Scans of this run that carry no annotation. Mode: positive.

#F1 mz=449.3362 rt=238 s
59.0629 100
116.9663 3
195.0367 4
388.9649 3
391.2272 4
414.3342 5
449.3395 79

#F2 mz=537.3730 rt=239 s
59.0653 21
116.9715 9
129.0639 9
147.0659 14
149.0213 10
152.9902 7
195.0385 55
238.9972 23
239.2422 12
281.0529 13
323.2222 24
326.9610 29
370.8273 20
372.9330 13
385.2974 83
385.3271 10
403.2972 52
403.3180 20
416.0308 14
427.3529 11
479.2681 41
495.2196 6
495.2557 12
502.3020 6
504.0955 24
520.1296 6
520.1554 18
537.3792 100

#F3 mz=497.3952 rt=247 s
59.0625 33
104.1085 1
133.0820 2
184.0750 3
195.0337 1
217.0218 1
283.1689 2
283.1772 3
284.1733 7
338.1965 1
381.2866 6
381.2993 2
381.3141 1
480.3815 1
480.4078 5
497.4015 100

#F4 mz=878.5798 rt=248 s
184.0795 1
415.1688 4
415.1895 2
457.2144 1
471.2348 8
520.2266 2
527.2968 11
527.3272 1
563.2263 2
563.2573 1
581.2384 4
583.3638 5
619.2795 3
637.2846 3
637.2949 1
637.3216 3
675.3329 4
675.3541 3
693.3211 1
693.3636 10
693.4047 1
731.4159 9
749.4177 13
749.4451 4
787.4675 6
805.4632 2
861.5723 3
878.5729 100

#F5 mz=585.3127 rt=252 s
59.0617 3
116.9676 9
134.9810 3
195.0357 100
373.0634 2
395.3141 2
423.3080 21
462.9590 3
479.2668 4
481.2625 3
567.2542 3
585.3154 12

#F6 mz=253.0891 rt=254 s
59.0627 37
88.9362 3
114.9508 3
116.9682 72
134.9783 5
152.9902 2
195.0354 100
253.0879 11

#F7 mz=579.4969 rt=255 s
71.0865 2
95.0838 5
151.1095 5
281.2404 5
294.2476 7
308.2633 2
403.3537 11
450.3775 3
480.3802 35
515.4861 9
525.4764 9
526.4999 6
543.4717 53
543.5038 3
544.4882 35
561.4850 100
562.4930 80
579.5034 61

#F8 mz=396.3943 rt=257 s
57.0720 5
59.0623 100
71.0875 5
101.0574 4
113.1305 3
113.1403 3
119.0746 6
121.0290 2
149.0215 71
232.9841 2
249.0732 7
249.0870 3
261.1458 13
267.0895 3
338.3379 6
379.2087 33
379.3161 5
396.3920 72

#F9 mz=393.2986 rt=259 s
57.0710 1
71.0839 1
113.1321 1
116.9641 1
149.0219 38
150.0261 16
151.0280 10
167.0366 7
195.0319 3
217.0213 5
250.9966 2
280.1562 4
288.8893 1
293.0058 1
303.8955 2
370.2816 1
376.2599 4
376.3339 2
393.2969 100

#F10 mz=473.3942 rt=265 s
59.0620 100
116.9665 3
195.0362 18
237.0817 9
279.0930 11
414.2648 3
473.3918 97

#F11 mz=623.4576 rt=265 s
59.0627 13
133.0809 1
195.0392 2
343.2206 3
343.2287 1
371.0533 3
471.2315 1
561.2837 1
563.2347 3
563.3101 7
587.4653 1
621.4615 2
623.4538 100

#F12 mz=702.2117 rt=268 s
149.0447 2
207.0296 7
221.0856 3
223.0629 18
225.0400 2
241.0718 3
266.9958 11
267.0085 2
268.9743 2
281.0493 19
285.0140 4
297.0816 13
315.0992 4
325.0018 3
341.0147 28
355.0690 67
359.0239 6
371.1001 72
429.0876 53
445.1203 43
463.1274 2
519.1058 2
519.1351 6
651.1432 4
667.1804 18
702.2095 100

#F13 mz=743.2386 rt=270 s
59.0626 19
743.2330 100

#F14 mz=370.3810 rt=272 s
59.0628 100
95.0880 2
107.0844 2
133.0844 3
232.9825 15
312.3244 4
325.3185 17
329.2361 4
335.1795 7
335.2092 4
338.3457 4
352.0459 9
353.3115 7
353.3444 20
370.3796 38

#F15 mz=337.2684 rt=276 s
59.0642 46
201.0478 55
217.0180 4
217.1750 15
279.0901 100
319.2669 18

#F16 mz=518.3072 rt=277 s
177.1166 2
180.9791 22
360.3253 100
360.3537 7
458.2922 13
458.3304 9
483.3748 25

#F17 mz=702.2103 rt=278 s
147.0665 3
149.0424 3
184.0699 2
207.0263 2
207.0382 2
223.0630 14
225.0487 2
266.9984 12
281.0519 17
285.0012 2
285.0146 3
297.0808 8
299.0631 6
315.0912 5
341.0179 21
355.0695 66
359.0311 2
364.3665 4
371.1028 67
429.0556 2
429.0876 45
445.1215 43
503.1041 8
519.1459 6
667.1686 6
702.2125 100

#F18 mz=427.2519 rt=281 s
164.9851 12
179.0007 20
180.9797 4
192.9800 1
194.9956 6
196.9748 1
197.0110 1
210.9908 1
247.0632 9
261.0794 3
263.0581 2
265.0739 1
279.0901 1
329.1416 2
427.2510 100

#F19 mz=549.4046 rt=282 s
59.0621 3
81.0722 3
133.1000 13
161.0932 4
173.1290 4
175.1451 6
195.0358 2
203.1402 7
211.1440 10
313.2444 9
345.2512 3
352.2620 25
355.2534 19
426.2981 3
467.2408 32
469.3547 7
489.2909 62
549.4034 100

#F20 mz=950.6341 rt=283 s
203.1032 1
259.1699 24
415.1720 1
471.2355 1
527.3026 1
543.2939 3
583.3607 1
599.3539 3
637.4079 1
639.4255 1
655.4120 1
655.4279 1
691.3456 4
709.3587 10
747.4095 5
765.4176 10
785.4637 1
803.4734 9
821.4816 9
841.5202 2
859.5411 7
877.5330 1
877.5587 2
897.5852 4
915.5984 4
933.5980 1
950.6318 100

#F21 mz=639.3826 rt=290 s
215.1429 2
223.0520 7
224.0554 4
271.2059 5
272.2091 6
279.1147 8
280.1181 6
335.1776 8
336.1810 10
398.0639 2
453.1222 9
454.1262 13
509.1843 20
510.1875 33
565.2471 9
566.2495 39
620.3201 3
621.3097 6
622.3111 100
623.9471 2

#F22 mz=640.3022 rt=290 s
223.0515 3
224.0548 2
272.2086 2
279.1144 3
280.1183 3
336.1791 4
337.1835 3
454.1270 5
455.1283 6
509.1836 3
510.1890 14
511.1917 26
566.2509 7
567.2547 23
622.3151 7
623.3152 100

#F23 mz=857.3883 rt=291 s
116.9671 3
195.0353 26
237.0821 100
813.2043 2
857.3840 43

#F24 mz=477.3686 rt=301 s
59.0627 82
128.9578 2
271.2077 4
295.1965 2
365.1711 4
417.1586 2
460.2860 3
477.3675 100

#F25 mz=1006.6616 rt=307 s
415.1780 2
458.4251 1
471.2360 2
487.1994 3
527.2981 2
543.2574 3
563.2325 1
581.3109 1
599.3074 2
599.3307 3
635.2444 4
653.2519 8
653.2891 2
655.4119 1
680.3699 1
691.3046 5
709.3197 10
711.4594 2
731.4146 3
747.3635 3
765.3835 14
803.4238 2
803.4510 2
821.4449 14
877.4718 1
877.5003 2
944.5049 2
1006.6578 100

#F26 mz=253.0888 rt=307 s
59.0627 38
88.9374 3
114.9523 2
116.9678 70
134.9789 6
152.9872 3
195.0364 100
253.0896 13

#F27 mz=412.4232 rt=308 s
57.0742 3
59.0625 100
100.1155 13
146.8758 6
148.8833 6
149.0280 6
195.0397 6
217.0219 41
218.0173 43
218.0471 5
232.9842 68
247.9907 10
250.9923 17
293.0065 81
311.0341 18
352.0372 31
352.0595 6
353.2243 9
370.0459 3
382.2562 9
394.3564 3
395.3099 3
395.3851 12
412.4237 68

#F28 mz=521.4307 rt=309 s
59.0634 29
59.0851 2
195.0356 11
503.4113 14
521.4285 100

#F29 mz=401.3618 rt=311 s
57.0783 17
59.0650 84
195.0396 61
240.2289 23
289.0693 62
340.9795 13
341.0981 54
343.2898 14
383.2971 14
383.3296 29
383.3463 100
383.3601 64

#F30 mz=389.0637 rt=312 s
116.9678 25
134.9784 3
152.9885 3
195.0351 100
371.0528 23
389.0649 7

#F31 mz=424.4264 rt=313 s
59.0624 100
89.0604 4
149.0217 10
195.0414 2
230.2460 5
239.1501 16
284.2983 3
357.2406 3
364.2072 7
407.3385 11
407.3808 2
424.4245 76

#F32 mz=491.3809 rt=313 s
59.0616 54
149.0950 1
195.0367 11
456.3559 17
491.3867 100

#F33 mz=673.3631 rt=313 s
184.0658 25
184.0774 100
195.0325 64
416.0405 38

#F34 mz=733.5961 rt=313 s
184.0733 29
675.5424 100
733.5961 14

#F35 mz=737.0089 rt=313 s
184.0694 4
444.2154 10
514.4581 8
514.4838 5
638.4363 32
678.5622 21
694.5240 33
697.5197 71
705.9888 5
706.0090 53
737.0110 100

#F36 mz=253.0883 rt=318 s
59.0630 37
88.9377 3
114.9520 3
116.9680 65
134.9785 5
152.9899 2
195.0366 100
253.0897 12

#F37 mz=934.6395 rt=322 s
415.1757 7
471.2375 9
527.3015 16
563.2283 5
581.2390 9
583.3621 4
619.2903 5
637.3004 15
639.4241 4
675.3527 9
693.3641 20
731.4153 13
749.4269 30
787.4788 3
805.4894 10
843.5447 2
861.5513 4
899.6044 2
917.6136 1
931.6336 1
934.6420 100

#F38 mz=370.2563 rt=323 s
55.0558 2
59.0620 1
67.0534 2
67.0602 1
71.0805 1
83.0861 1
86.0974 4
93.0690 1
104.1119 2
108.0849 1
118.9205 7
124.9971 1
136.9316 7
162.9461 34
164.0477 1
180.9565 4
180.9753 1
184.0732 5
222.0207 6
240.0325 3
252.1518 2
262.2535 23
294.2053 3
340.7188 1
361.2538 33
370.2592 100

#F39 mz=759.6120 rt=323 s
184.0734 32
701.5585 100

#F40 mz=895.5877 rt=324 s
184.0729 21
701.5573 100
895.5895 18

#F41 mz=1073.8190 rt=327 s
540.4734 7
664.4610 17
723.5405 100
724.5337 3
724.5588 6
1011.5081 2
1013.4324 3
1073.8203 54

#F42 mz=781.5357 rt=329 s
129.1031 2
184.0728 5
185.0754 3
358.0820 1
359.0802 1
373.1081 1
376.0964 1
448.1240 3
540.4747 4
598.4830 4
639.5063 1
640.4496 1
640.4995 9
640.5721 1
664.4532 2
664.4738 3
664.4945 1
675.4084 3
675.4345 1
699.5354 4
721.2578 1
722.4924 2
722.5230 1
723.5341 19
724.5554 1
731.5032 1
746.1786 1
781.5443 100

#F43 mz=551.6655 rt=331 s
59.0625 15
89.0583 1
104.9959 1
267.2059 2
351.2903 1
374.2131 5
431.3379 3
469.3368 4
469.3609 6
469.3859 1
491.2989 1
534.3644 2
551.6589 100

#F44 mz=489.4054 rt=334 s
59.0634 26
116.9715 1
167.0652 1
195.0357 8
237.0853 14
295.1422 7
397.2917 1
429.0099 2
431.3490 6
431.3670 1
489.4030 100

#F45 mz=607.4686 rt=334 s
59.0626 21
116.9682 1
195.0363 2
195.0466 2
217.0191 12
218.0158 4
371.0629 2
413.2695 22
413.3747 9
495.2622 1
547.3320 9
547.3509 2
547.3964 5
549.3480 1
592.4397 4
607.4641 100

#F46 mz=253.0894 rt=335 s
59.0628 40
88.9381 2
114.9524 3
116.9682 72
134.9791 6
152.9888 3
195.0365 100
253.0901 8

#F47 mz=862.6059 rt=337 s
184.0720 11
520.5098 3
585.5260 4
677.5345 5
698.5622 3
802.4871 3
802.5231 3
804.5512 100
862.6178 17

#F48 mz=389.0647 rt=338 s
116.9684 28
134.9780 5
195.0360 100
371.0576 17
389.0664 5

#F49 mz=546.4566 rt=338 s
100.1126 85
313.2756 34
466.3956 9
511.4458 27
546.4490 100

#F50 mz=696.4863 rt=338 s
119.0853 15
129.0560 4
133.0669 4
411.3026 3
513.5110 4
545.3901 6
581.5477 14
661.4383 13
679.4575 100
679.4966 9
696.4883 54

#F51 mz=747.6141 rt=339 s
184.0731 67
491.3607 3
689.5568 100
729.5878 4

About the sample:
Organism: Homo sapiens
Clinical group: bipolar disorder (type I)
Method: positive mode QTOF
Material: fasted plasma
Dataset: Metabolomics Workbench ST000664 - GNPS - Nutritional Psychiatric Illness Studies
